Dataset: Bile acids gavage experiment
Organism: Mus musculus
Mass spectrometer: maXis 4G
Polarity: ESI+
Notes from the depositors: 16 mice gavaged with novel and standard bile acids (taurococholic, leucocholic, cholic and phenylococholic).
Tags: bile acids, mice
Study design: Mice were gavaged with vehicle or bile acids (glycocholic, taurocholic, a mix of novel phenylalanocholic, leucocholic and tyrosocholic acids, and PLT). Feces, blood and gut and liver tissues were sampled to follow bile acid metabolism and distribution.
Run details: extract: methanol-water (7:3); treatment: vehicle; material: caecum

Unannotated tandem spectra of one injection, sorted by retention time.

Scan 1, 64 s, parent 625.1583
  Ion m/z Intensity
-------------------
 625.1586        53
 623.0308       340
 622.0262       999
 558.0182        42
 540.0054       130
 477.9869        47
 475.9908        33
 455.9874        36
 437.1315        35
 419.1142       224
 393.9690        38
 287.0718        62

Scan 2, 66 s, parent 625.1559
  Ion m/z Intensity
-------------------
 625.1592        81
 623.0299       361
 622.0289       999
 558.0185        48
 540.0062       175
 478.9908        32
 477.9887        95
 475.9940        34
 455.9883        52
 420.1144        46
 419.1146       145
 415.9681        44
 413.9731        65
 393.9654        47
 351.9548        32
 287.0740        40
 280.1100        31
 229.0297        31

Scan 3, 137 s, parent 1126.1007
  Ion m/z Intensity
-------------------
 922.0145       150
 679.3041        32
 206.0972        91
 205.0960       999
 189.0726        79
 188.0704       911
 146.0597        39

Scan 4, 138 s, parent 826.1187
  Ion m/z Intensity
-------------------
 623.0275       138
 622.0241       999
 205.0963       272
 189.0752        68
 188.0708       552

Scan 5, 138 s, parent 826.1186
  Ion m/z Intensity
-------------------
 623.0302       165
 622.0279       999
 205.0963       311
 189.0746       107
 188.0700       521
 163.0549        40

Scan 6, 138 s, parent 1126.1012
  Ion m/z Intensity
-------------------
 923.9999        32
 922.0143       147
 206.1014       128
 205.0961       999
 189.0712       125
 188.0699       763
 146.0621        50

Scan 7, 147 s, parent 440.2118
  Ion m/z Intensity
-------------------
 356.1351       124
 245.1081       108
 231.0948       113
 230.1119       999
 218.1184       121
 217.1177       362
 215.1354       103
 213.1267       144
 213.0871       163
 212.0908       108
 187.1049       107
 175.1154       299
 173.1290       119
 171.1097       134
 156.0765       155
 155.0831       101
 147.1139       154
 147.0729       120
 143.1191       213
 130.0866       109
 129.1030       162
 110.0715       349

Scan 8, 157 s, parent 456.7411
  Ion m/z Intensity
-------------------
 421.1932       258
 373.1732       353
 350.2139       266
 347.1937       255
 330.1656       200
 284.1241       205
 276.1561       239
 258.1434       390
 251.1500       509
 244.1644       224
 244.1311       352
 237.1346       999
 220.1071       446
 217.0815       224
 213.1179       246
 209.1371       334
 166.0615       470
 164.1129       309
 147.1117       852
 130.0888       397
 129.1055       291
 110.0725       611

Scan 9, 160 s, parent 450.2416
  Ion m/z Intensity
-------------------
 343.0760       223
 329.1417       104
 325.0667       117
 272.1186       104
 245.0767       121
 244.1633       209
 223.1116       119
 215.1368       112
 209.1293       109
 203.0641       155
 201.1231       117
 199.0703       104
 190.1157       105
 187.1045       153
 187.0716       113
 175.1186       195
 175.0704       255
 173.0888       103
 171.1489       151
 136.0755       999
 130.0515       146
 129.1018       260

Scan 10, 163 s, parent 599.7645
  Ion m/z Intensity
-------------------
 597.2723       113
 596.2762        85
 562.2789        93
 465.1990       139
 437.2032       107
 373.1312        91
 367.1317        96
 366.1241       588
 349.1176       137
 348.1158       878
 344.1892        81
 338.1360        98
 263.1376       144
 235.1425       274
 234.1426       171
 203.0672       180
 186.0784        84
 185.0538        85
 175.0725       122
 137.0816       155
 136.0750       999
 119.0519        93

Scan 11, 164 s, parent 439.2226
  Ion m/z Intensity
-------------------
 437.2389       264
 424.1399       151
 396.1480       223
 356.1408       251
 354.6743       128
 354.1672       266
 352.1951       127
 334.1890       172
 267.1029       289
 235.1069       107
 227.1013       334
 221.1005       103
 216.1349       121
 215.1366       999
 199.1057       223
 190.0936       137
 175.1179       116
 171.1108       258
 156.0760       118
 143.1166       602
 136.0747       138
 110.0726       394

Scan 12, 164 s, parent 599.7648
  Ion m/z Intensity
-------------------
 596.2643       117
 562.2810       108
 479.2603       216
 465.2017       134
 437.2029       109
 366.1306       240
 363.1705       123
 357.2486       251
 349.1206       224
 348.1152       501
 338.1260       235
 272.1695       130
 263.1350       131
 258.1119       177
 235.1420       286
 215.1412       114
 203.1030       168
 203.0661       270
 178.0714       130
 147.1103       191
 136.0756       999
 130.0867       168

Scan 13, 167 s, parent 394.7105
  Ion m/z Intensity
-------------------
 283.1728       194
 251.1482       153
 243.1325       151
 235.1442       260
 229.1176       138
 218.1481       202
 212.0994       164
 203.1000       139
 185.0932       132
 175.1189       147
 166.0837       176
 159.0734       236
 155.0817       400
 147.1137       290
 141.0659       177
 136.0762       999
 130.0890       321
 129.1010       560
 120.0804       235
 116.0741       213
 110.0721       209
  86.0940       153

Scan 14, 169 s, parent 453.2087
  Ion m/z Intensity
-------------------
 344.2084       122
 343.2061       300
 276.1385       103
 272.1689       181
 255.1431       271
 245.1143        99
 215.1350        96
 209.0954       112
 208.0607       289
 206.1036        94
 205.0979       347
 182.0802       135
 181.0965       146
 177.1019       999
 175.1199       199
 162.0562       167
 156.0734        88
 147.1156       148
 143.1183       201
 136.0759       131
 129.1022       118
 120.0812       516

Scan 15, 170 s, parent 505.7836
  Ion m/z Intensity
-------------------
 505.7870       618
 475.2873       302
 456.2484       467
 428.2394       432
 427.7377       897
 426.2356       464
 422.2041       320
 340.1617       593
 295.1388       360
 283.1364       951
 275.1675       503
 257.1616       305
 254.1478       459
 240.1320       325
 226.1155       462
 208.0594       587
 169.0977       999
 157.0961       588
 155.0817       722
 147.1144       788
 141.1007       748
 127.0867       439

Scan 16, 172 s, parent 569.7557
  Ion m/z Intensity
-------------------
 490.2744       143
 489.2661       798
 362.1307       144
 356.1917       314
 354.1432       141
 344.1254       248
 343.2020       182
 328.1952       161
 257.1191       199
 245.1082       163
 233.0954       619
 231.0970       214
 219.0754       208
 215.1389       999
 215.0841       556
 208.0618       225
 205.0993       754
 203.1019       177
 160.0791       485
 147.1137       235
 129.1033       172
 104.0527       296

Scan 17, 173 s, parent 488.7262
  Ion m/z Intensity
-------------------
 459.2370        55
 458.2339       194
 347.1696        37
 344.2091        49
 343.2066       330
 319.1730        34
 288.0829        44
 277.1350        50
 276.1323       307
 272.1699       108
 256.1455        36
 255.1431       218
 231.1108        46
 219.1113        85
 205.0955        93
 191.1163       119
 177.1019       145
 175.1182        84
 129.0660        45
 121.0844        85
 120.0810       999

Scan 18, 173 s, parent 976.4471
  Ion m/z Intensity
-------------------
 976.4500       999
 974.5043       109
 973.5056        95
 910.4330        59
 905.3937        52
 656.2532        55
 625.2768        52
 488.7193        66
 478.1896        58
 469.1584        50
 430.1737        66
 403.2525        69
 342.1257        51
 316.0883        52
 304.1413        72
 245.0764        76
 239.1054        55
 235.1163        57
 213.1219        65
 204.0818        97
 187.0838        89
 186.0747        58

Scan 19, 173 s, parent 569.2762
  Ion m/z Intensity
-------------------
 490.2698       132
 489.2644       293
 356.1876       424
 328.1986       304
 257.1189       272
 233.0945       280
 231.0969       150
 217.0802       146
 215.1376       999
 215.0815       254
 208.0595       131
 205.1005       386
 203.1014       234
 188.0720       123
 187.1072       145
 185.1605       142
 185.0918       123
 171.1115       133
 160.0783       225
 136.0768       133
 129.1043       155
 104.0539       200

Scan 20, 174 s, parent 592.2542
  Ion m/z Intensity
-------------------
 573.2672       165
 488.7306       240
 458.2331       237
 424.6984       160
 347.1732       200
 343.2034       218
 319.1635       183
 277.1352       163
 276.1315       923
 272.1729       233
 259.0877       182
 243.1312       189
 231.1110       315
 229.1171       163
 219.1088       200
 201.1245       322
 191.1142       183
 177.1047       221
 173.0921       180
 145.0987       204
 129.0671       300
 120.0819       999

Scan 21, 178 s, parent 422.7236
  Ion m/z Intensity
-------------------
 244.1648       489
 243.1340       238
 239.1470       159
 229.1139       264
 215.1395       217
 201.1208       999
 199.1097       173
 187.1449       153
 183.1114       160
 175.1181       249
 173.1320       203
 166.0858       157
 156.0762       286
 147.1131       514
 141.1024       164
 136.0755       539
 130.0881       428
 129.1020       426
 120.0793       279
 110.0697       178
 102.0580       156
  86.0985       229

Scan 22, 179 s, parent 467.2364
  Ion m/z Intensity
-------------------
 317.1473        63
 253.0924        69
 230.1569       242
 229.1538       999
 217.0787       111
 213.0885        61
 202.1265       113
 201.1227       821
 197.1307        92
 189.0848       201
 187.0795        68
 183.1176        69
 183.0774        76
 171.0725        78
 161.0904       158
 159.1094        69
 155.1163        76
 155.0830        71
 147.1113        64
 136.0749       189
 129.1014       316
 110.0719       122

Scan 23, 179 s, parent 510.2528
  Ion m/z Intensity
-------------------
 447.2131       222
 348.1219       269
 345.1714       390
 327.1627       291
 311.1683       237
 283.1695       246
 260.0870       999
 258.1424       271
 248.1594       213
 230.1159       235
 203.0660       713
 201.1207       255
 187.1058       260
 183.1091       226
 175.1157       222
 175.0695       244
 173.1290       380
 171.1141       206
 157.0593       240
 143.1180       258
 136.0751       253
 129.1023       228

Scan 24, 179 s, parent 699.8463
  Ion m/z Intensity
-------------------
 699.8484       101
 698.3429       133
 698.2803        98
 697.4288        89
 697.3498       134
 696.3270        85
 696.2159       115
 387.2218       116
 358.2463       110
 343.1241        91
 330.1683       126
 301.1150        82
 300.1227        84
 298.1431        88
 247.1251        89
 243.1303       144
 230.1555       126
 229.1529       999
 215.1377        85
 185.0901        94
 147.1105       109
 129.1006       200

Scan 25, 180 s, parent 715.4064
  Ion m/z Intensity
-------------------
 715.4097       999
 713.3360        63
 600.3865       102
 458.2131        58
 357.1749        53
 327.1996        55
 315.1619        62
 314.1590        52
 295.0954        53
 279.0967        60
 271.1266        53
 246.1447        59
 245.0876        50
 242.1507        93
 230.1106       120
 229.1287        91
 215.1448        93
 214.1549        56
 213.1546        54
 187.1053        69
 175.1157       117
 136.0739        56

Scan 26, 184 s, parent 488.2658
  Ion m/z Intensity
-------------------
 486.2910        33
 303.1730        59
 302.1703       262
 284.1591        80
 272.1603        57
 216.1413       135
 215.1377       999
 185.1283       138
 185.0912       143
 157.1330        48
 157.0968        70

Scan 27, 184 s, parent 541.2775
  Ion m/z Intensity
-------------------
 326.1693       104
 314.1683        91
 275.1711        93
 270.1402        65
 269.0872        81
 260.1978        73
 257.1594       115
 251.0997        63
 244.0986        70
 228.1313        67
 215.1373       340
 203.0705        66
 197.1277        78
 188.1466       102
 187.1425       999
 156.0779       150
 155.0835        67
 147.1131       126
 136.0752        88
 130.0867        64
 129.1026        82
 101.0719        71

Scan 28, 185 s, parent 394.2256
  Ion m/z Intensity
-------------------
 301.1088       160
 300.1067       999
 281.1445        72
 280.1345        73
 279.1318       443
 258.0981        69
 246.0976        68
 245.1150       123
 240.0868       163
 217.0887       144
 216.0869       901
 213.1571       114
 204.0895        95
 185.1635       509
 183.1472       159
 182.0820       111
 175.1167        74
 147.1134       156
 136.0760       195
 129.1025       140
 120.0801        83
  86.0977       143

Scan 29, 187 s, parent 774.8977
  Ion m/z Intensity
-------------------
 772.4366       108
 772.3906        68
 671.3078        73
 670.3021       303
 642.3682        69
 640.3548        76
 595.3350        84
 559.8140       120
 528.2313       108
 487.2501       108
 472.2578        60
 432.1783       252
 431.1735       783
 414.1648       136
 413.1662       999
 408.2221        62
 360.1393       317
 343.1333       102
 342.1308       403
 316.1191        68
 241.1386        59
 240.1329       204

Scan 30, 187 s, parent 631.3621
  Ion m/z Intensity
-------------------
 407.1717       279
 385.2433       395
 383.2254       215
 367.2269       456
 357.2442       257
 339.2342       227
 314.2062       298
 284.1590       235
 272.1580       945
 255.1503       242
 254.1455       999
 247.1263       479
 215.1374       657
 213.1595       227
 197.1247       234
 187.1445       487
 187.1063       298
 171.1118       472
 169.1303       231
 147.1116       270
 143.1162       215
  86.0988       280

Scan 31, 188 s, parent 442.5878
  Ion m/z Intensity
-------------------
 357.1798       408
 339.1985       595
 298.1381       335
 242.1505       306
 230.1490       345
 230.0760       662
 229.1542       450
 228.1324       550
 213.0863       351
 211.1439       356
 200.1370       409
 197.1271       298
 185.0532       577
 183.1481       531
 183.1118       455
 175.1185       601
 147.1152       347
 143.1167       444
 129.1008       999
 129.0688       280
 120.0803       465
  86.0980       532

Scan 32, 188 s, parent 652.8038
  Ion m/z Intensity
-------------------
 652.8035       733
 651.2896       127
 650.2735       110
 544.1997       125
 389.2390       124
 343.1582       106
 276.1532       224
 258.1450       177
 244.1266       424
 229.1536       107
 228.1335       109
 226.1158       220
 213.1172       131
 213.0908       126
 201.0894       109
 199.1063       132
 187.0993       114
 147.1100       201
 136.0760       115
 130.0858       129
 129.1020       999
 102.0563       134

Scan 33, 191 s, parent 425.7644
  Ion m/z Intensity
-------------------
 425.7654       133
 379.2057        86
 361.1956       133
 359.2372        87
 355.2309        78
 342.2101        78
 297.0572        95
 271.1733       105
 251.1489       338
 242.1484       311
 224.1573        83
 223.1534       751
 214.1529       110
 206.1284        72
 185.1270        94
 178.1346       216
 175.1185       280
 158.0935        94
 138.0676        78
 111.0751        71
 110.0715       999
  86.0982        82

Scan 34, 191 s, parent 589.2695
  Ion m/z Intensity
-------------------
 589.2739        94
 587.3409        53
 572.2893        32
 497.7067        39
 387.2199        46
 284.1947       145
 245.1104        33
 243.1341        40
 229.1545        57
 229.1198        39
 215.1369        60
 213.1590        53
 201.1203        38
 187.1099        32
 186.1309       111
 185.1655        96
 185.1283       881
 158.1358       105
 157.1331       999
 147.1111        49
 129.1003        44
  86.0979       104

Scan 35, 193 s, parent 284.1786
  Ion m/z Intensity
-------------------
 271.1750        83
 252.1506       199
 251.1497       496
 234.1416       112
 233.1376       152
 224.1553       133
 223.1538       999
 206.1272        95
 205.1422       100
 178.1328       866
 175.1183       645
 159.0928        99
 158.0919       211
 157.1311        82
 156.1148        92
 120.0785       119
 116.0710       141
 115.0849        89
 112.0850        97
 110.0720       958
  86.0985       127
  84.0835       102

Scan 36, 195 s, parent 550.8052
  Ion m/z Intensity
-------------------
 541.8013        73
 473.2812       204
 359.2391        88
 299.1668        77
 287.0986       163
 258.1446        74
 242.1512       179
 240.1309        71
 231.0996        70
 217.0828        81
 200.1027        80
 187.1066       100
 183.1114        74
 175.1179       209
 172.1152       166
 171.1123       999
 144.1182        71
 143.1180       669
 143.0795       116
 136.0763       136
 129.1018        75
  86.0983        99

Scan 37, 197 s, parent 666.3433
  Ion m/z Intensity
-------------------
 666.3431       479
 664.3431       263
 663.3487       254
 628.3301       280
 605.2802       201
 525.2664       201
 454.2226       240
 426.2593       191
 385.2096       440
 357.2130       248
 355.2281       384
 299.1296       191
 284.1933       568
 256.1637       999
 243.1289       258
 229.1126       240
 211.1421       265
 185.1284       326
 171.1134       357
 157.1304       233
 143.1203       276
 143.0819       234

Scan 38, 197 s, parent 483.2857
  Ion m/z Intensity
-------------------
 481.2664       852
 314.1324       999
 296.1203       871
 294.1808       684
 246.1774       498
 215.1385       556
 213.0854       899
 201.1219       652
 197.1257       509
 187.1438       446
 187.1071       456
 185.0913       941
 173.1295       493
 169.1349       666
 169.0949       517
 165.0542       415
 147.1127       613
 136.0777       609
 130.0874       504
 129.1017       619
 110.0727       412
  86.0975       446

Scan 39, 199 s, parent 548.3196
  Ion m/z Intensity
-------------------
 396.2228        84
 358.2080       102
 341.1795        71
 328.2204        97
 325.1858       176
 310.2145        68
 302.1333        99
 263.1728        62
 245.1655        80
 244.1650       212
 231.0979       149
 228.1768       100
 227.1745       553
 226.1517        56
 215.1373        98
 213.1572        56
 203.1017       132
 200.1837       140
 199.1801       999
 185.1652        61
 129.1026        83
  86.0987       188

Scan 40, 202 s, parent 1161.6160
  Ion m/z Intensity
-------------------
1161.6193       999
1158.5717        47
1055.5186        42
 927.5936        38
 870.4557        41
 825.3919        47
 778.2999        41
 759.2422        57
 733.2106        47
 682.7805        50
 653.3102        55
 649.3573        41
 649.2985        40
 648.4724        97
 600.2975        41
 543.3251        47
 423.1756        38
 376.1775        48
 366.1349        40
 343.1798        41
 245.1892        38
 178.0636        44

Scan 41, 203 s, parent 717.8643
  Ion m/z Intensity
-------------------
 715.4258       136
 715.3647       187
 702.3422       116
 625.3290       107
 568.7842       189
 487.2240        98
 396.2198       313
 299.1715       471
 234.1395       111
 229.1511       140
 228.1317       266
 227.0997       124
 226.1184       137
 223.1057       121
 221.0926       173
 213.1261       131
 201.1207        98
 193.0964       259
 187.0921       254
 186.0851       999
 136.0762       183
  86.0975       103

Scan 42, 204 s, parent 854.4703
  Ion m/z Intensity
-------------------
 854.4750       249
 852.4482       100
 669.3782       364
 668.3704       999
 652.3510       123
 651.3409       271
 640.3583       108
 624.3508       120
 623.3468       224
 556.2899       189
 555.2865       617
 540.3184       151
 539.2646       100
 538.2605       454
 527.2936       132
 442.2033       120
 427.2279       154
 345.1405       103
 328.1799       116
 284.1314       124
 229.1494       134
 213.1259       104

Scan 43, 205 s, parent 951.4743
  Ion m/z Intensity
-------------------
 951.4783       999
 948.4791        54
 948.4373        49
 657.2643        48
 570.2593        43
 551.3140        82
 536.2364        54
 502.2276        44
 500.2290        79
 401.1609       195
 391.1974        57
 378.1935        42
 375.1870        44
 365.2156        69
 357.1830        41
 342.1357        75
 330.1346       108
 259.0936        56
 228.1322        67
 218.1501        41
 216.1005        51
 187.1095        60

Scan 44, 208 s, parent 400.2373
  Ion m/z Intensity
-------------------
 280.1634       134
 272.1718       199
 255.1482       152
 249.1625       130
 244.1664        98
 211.1449       168
 201.1223       138
 185.0914       294
 183.1476       291
 175.1182       132
 173.1284       306
 171.1136       274
 157.0986       289
 155.0807       185
 147.1117       123
 143.1180       871
 136.0765       514
 129.1057       199
 127.0884       139
 120.0807       999
 115.0882       100
  86.0949       134

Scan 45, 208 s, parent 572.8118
  Ion m/z Intensity
-------------------
 428.2127       317
 357.1762       635
 329.1837       416
 258.1086       999
 244.1308       315
 240.0985       683
 229.1207       354
 228.1327       314
 213.1563       293
 201.0902       310
 200.1438       303
 199.1794       436
 199.1437       328
 187.1077       278
 187.0699       311
 183.0769       339
 171.1502       396
 171.1132       367
 147.1126       338
 136.0752       321
 129.1027       566
  86.0987       372

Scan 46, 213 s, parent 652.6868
  Ion m/z Intensity
-------------------
 640.3879       138
 639.3784       310
 596.3181        92
 569.3496       193
 568.3456       736
 493.2026       345
 465.2081       107
 435.2347        90
 402.6956       109
 358.2026       136
 346.1522        90
 325.1832       149
 302.1322       107
 267.1066       111
 244.1641       567
 231.0972       165
 203.1048        91
 172.1142        98
 171.1129       999
 147.1138        90
 143.1178       848
 110.0707        98

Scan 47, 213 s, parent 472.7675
  Ion m/z Intensity
-------------------
 429.2623       200
 428.2587       999
 411.2332       135
 370.2086       107
 358.1961        88
 331.2090        77
 299.1706        83
 276.1319        85
 259.1754        98
 248.1390       115
 242.1479       446
 232.1392       122
 231.1122       151
 227.0995        86
 214.1550        84
 197.1280       177
 175.1178       122
 171.1120        95
 169.1319       152
 143.1169       128
 101.0713       123
  86.0980       205

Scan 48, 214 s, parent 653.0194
  Ion m/z Intensity
-------------------
 651.3455       806
 650.8463       999
 640.3871       119
 639.3823       413
 596.3191       124
 595.9902       127
 569.3398       214
 568.3446       542
 500.7556       100
 493.2008       224
 488.1628       100
 459.2368       133
 458.3097       109
 402.6960       122
 393.6950       108
 346.1577       121
 325.1852       100
 244.1647       288
 231.0951       120
 230.0769       120
 171.1116       814
 143.1177       752

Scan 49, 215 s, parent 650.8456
  Ion m/z Intensity
-------------------
 650.8455       999
 642.3333       109
 639.3782       171
 569.3397       119
 568.3470       311
 493.2021       155
 488.1536        88
 459.3040        84
 458.3044       113
 393.6918       103
 359.1200       110
 358.2071        91
 345.2216       122
 325.1848       104
 244.1653       228
 232.1400       237
 231.0964        96
 230.0756       195
 215.1314        83
 202.0820        85
 171.1118       571
 143.1185       366

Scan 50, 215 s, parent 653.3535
  Ion m/z Intensity
-------------------
 651.8491       377
 651.3488       999
 650.8475       936
 639.3847       381
 569.3470       167
 568.3433       698
 493.2009       443
 402.2087       136
 386.2070       167
 359.1232       270
 345.2241       188
 342.1257       163
 325.1862       167
 244.1658       459
 232.1400       172
 230.0746       427
 215.1372       152
 201.0917       141
 183.1465       159
 171.1106       688
 144.1185       194
 143.1177       767

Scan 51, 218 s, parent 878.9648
  Ion m/z Intensity
-------------------
 878.9697       999
 877.4354        34
 876.4270        40
 870.9486        32
 870.4535        36
 742.3954        41
 741.9003       125
 741.3964       318
 740.8923       372
 673.3984        32
 672.3914        44
 585.3591        83
 558.3297        57
 487.2900        54
 375.2211        62
 374.2042        41
 282.1773        21
 277.1526        67
 261.1993        22
 260.1943        97
 249.1593        62
 147.1133        63

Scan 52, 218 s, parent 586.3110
  Ion m/z Intensity
-------------------
 567.2842        86
 455.2083       119
 375.2198       252
 357.1796        86
 342.1299       163
 326.1665       310
 282.1779       215
 278.1536       105
 277.1526       340
 260.1943       371
 250.1611       112
 249.1575       999
 249.1239        87
 243.1056        94
 229.1167       108
 211.1434       246
 197.1263        85
 183.1471       499
 147.1114       162
 136.0752       507
 130.0875       117
 129.1013       107

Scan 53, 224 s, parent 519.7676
  Ion m/z Intensity
-------------------
 406.2276       332
 363.2209       354
 270.1810       326
 263.1406       610
 261.1630       237
 261.0888       666
 260.1632       195
 259.1631       706
 233.0948       340
 231.1682       999
 229.1142       214
 227.1767       412
 215.1404       305
 201.1207       346
 171.1134       374
 143.1148       381
 136.0748       233
 129.1004       203
 120.0816       562
 118.0884       306
 116.0726       253
  86.0985       388

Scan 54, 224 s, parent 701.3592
  Ion m/z Intensity
-------------------
 701.3662       267
 699.3456       138
 698.9022       140
 698.3977       165
 484.2757       157
 414.2299       166
 385.2431       151
 373.1459       166
 357.1961       140
 344.1852       143
 316.1976       190
 230.1162       235
 229.1525       999
 229.1150       158
 228.1362       151
 215.1418       267
 197.1312       283
 187.0819       180
 173.1289       157
 171.1087       199
 136.0764       253
 120.0839       165

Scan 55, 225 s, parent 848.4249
  Ion m/z Intensity
-------------------
 846.4685       333
 846.3983       135
 845.4586       459
 844.4670       468
 807.9968       130
 543.2784       273
 542.2785       999
 514.2811       217
 444.2122       108
 443.2137       398
 429.1953       194
 382.2250       104
 328.1829       141
 263.1419       210
 244.1355       105
 230.1202        95
 217.1219       140
 215.1041       145
 203.1066        89
 187.1070       110
 166.0819        90
 147.1156        98

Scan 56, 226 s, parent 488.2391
  Ion m/z Intensity
-------------------
 488.2380        80
 296.1686        30
 295.1651       129
 277.1923        38
 217.1298        36
 215.1382        66
 211.1419        41
 200.1343        43
 183.1463        39
 175.1191        42
 170.1172        80
 167.0552        37
 166.0504       999
 148.0392       104
 138.0553       365
 126.0540       123
 122.0598       111
 120.0787        85
 110.0707        40
 108.0452       185
 102.0549        44
  86.0979        53

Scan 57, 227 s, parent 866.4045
  Ion m/z Intensity
-------------------
 866.3991       999
 864.4062        91
 582.3228        98
 534.2220       176
 491.2607       156
 488.2310       150
 458.2538        91
 433.1658        94
 420.2230       109
 334.1870        99
 333.1911        98
 316.1524        82
 292.1228        86
 283.1423        91
 263.1371       110
 242.1525       164
 233.0943        91
 228.1298       150
 201.0863       137
 187.1386        93
 187.1079       104
 147.0777       146

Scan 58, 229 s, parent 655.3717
  Ion m/z Intensity
-------------------
 653.3317       182
 627.3488       154
 584.3435       167
 538.2747       144
 513.2905       219
 472.2627       298
 471.2548       999
 454.2232       169
 391.2039       259
 385.2400       190
 325.1877       366
 300.1577       143
 263.1337       261
 260.1640       321
 240.0980       230
 229.1508       145
 215.1359       162
 212.1013       232
 201.1243       253
 147.0766       557
 136.0778       202
  86.0983       215

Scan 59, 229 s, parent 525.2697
  Ion m/z Intensity
-------------------
 359.1804       104
 332.1855       131
 331.1823       682
 313.1742       149
 288.2052       233
 259.0898        96
 245.1095       180
 219.1046       118
 218.1358        90
 218.1017       999
 217.1381       156
 202.1055        80
 201.1206       104
 199.1783        84
 182.0818        77
 174.1325        81
 166.0910       112
 143.1169        88
 136.0773       112
 129.1029       128
 120.0818       117
  86.0984       145

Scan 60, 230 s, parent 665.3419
  Ion m/z Intensity
-------------------
 665.3486       469
 663.3652       198
 500.2756       232
 482.2664       194
 471.2647       319
 444.2699       270
 443.2470       705
 344.1819       999
 326.1718       593
 322.1754       388
 300.1537       191
 263.1414       319
 233.1612       196
 231.0956       293
 215.1393       195
 213.0848       292
 201.1212       225
 199.1771       206
 185.1644       202
 159.0885       233
 147.0764       372
 129.1042       200

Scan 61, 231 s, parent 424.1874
  Ion m/z Intensity
-------------------
 303.1695        69
 181.1027       102
 180.1013       999
 124.0738       105
 120.0796        49

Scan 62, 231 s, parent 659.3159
  Ion m/z Intensity
-------------------
 657.4067       169
 643.4002       196
 541.3175       241
 526.3047       183
 471.2445       198
 385.2494       165
 385.2061       153
 303.1670       190
 300.1489       271
 291.1698       154
 270.1814       155
 263.1378       201
 251.1048       201
 235.1029       168
 229.1530       182
 229.1180       317
 201.1233       434
 187.1068       233
 147.1110       193
 136.0750       999
 120.0786       401
  86.0963       176

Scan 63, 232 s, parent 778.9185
  Ion m/z Intensity
-------------------
 778.9131       822
 604.2966       291
 603.2933       847
 585.2861       548
 567.2734       174
 516.2656       450
 499.2589       271
 498.2505       999
 487.2949       237
 480.2444       293
 470.2524       166
 416.2578       250
 404.1854       211
 403.1813       816
 386.1699       212
 385.1683       783
 316.1497       560
 298.1353       498
 288.2013       247
 288.1568       262
 203.0677       194
 175.1182       336
